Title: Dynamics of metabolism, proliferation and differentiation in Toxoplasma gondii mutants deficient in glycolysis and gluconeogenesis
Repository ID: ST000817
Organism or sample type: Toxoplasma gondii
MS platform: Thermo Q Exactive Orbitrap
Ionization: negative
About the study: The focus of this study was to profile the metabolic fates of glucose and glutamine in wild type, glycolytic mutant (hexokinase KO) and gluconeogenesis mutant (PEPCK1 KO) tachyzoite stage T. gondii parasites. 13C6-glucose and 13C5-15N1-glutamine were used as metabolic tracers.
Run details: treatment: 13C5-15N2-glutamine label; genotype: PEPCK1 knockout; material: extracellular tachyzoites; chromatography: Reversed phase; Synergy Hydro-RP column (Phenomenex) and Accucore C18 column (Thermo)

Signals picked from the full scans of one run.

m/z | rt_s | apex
446.906 | 58 | 1.1e6
394.891 | 58 | 3.9e5
514.893 | 59 | 9.2e5
498.916 | 59 | 9.1e5
582.881 | 59 | 8.1e5
634.891 | 59 | 5.1e5
316.948 | 59 | 8.7e6
384.936 | 59 | 5.6e6
452.923 | 59 | 4.2e6
520.911 | 59 | 2.8e6
588.898 | 59 | 2.1e6
656.886 | 59 | 1.3e6
713.004 | 59 | 1.2e6
604.872 | 59 | 9.2e5
241.091 | 59 | 9.0e5
724.873 | 59 | 8.5e5
566.904 | 59 | 7.3e5
672.860 | 59 | 6.8e5
650.868 | 59 | 6.4e5
792.860 | 59 | 5.1e5
740.847 | 59 | 4.8e5
848.978 | 59 | 4.7e5
309.079 | 59 | 4.3e5
377.067 | 59 | 3.9e5
718.855 | 59 | 3.8e5
571.013 | 59 | 3.7e5
786.842 | 59 | 3.7e5
555.035 | 59 | 3.7e5
808.835 | 59 | 3.5e5
248.960 | 59 | 8.3e6
180.972 | 59 | 4.3e6
509.042 | 59 | 3.0e6
577.029 | 59 | 2.0e6
645.017 | 59 | 1.6e6
332.922 | 59 | 1.3e6
468.897 | 59 | 1.2e6
400.909 | 59 | 1.2e6
536.885 | 59 | 1.1e6
780.991 | 59 | 8.8e5
796.965 | 59 | 4.0e5
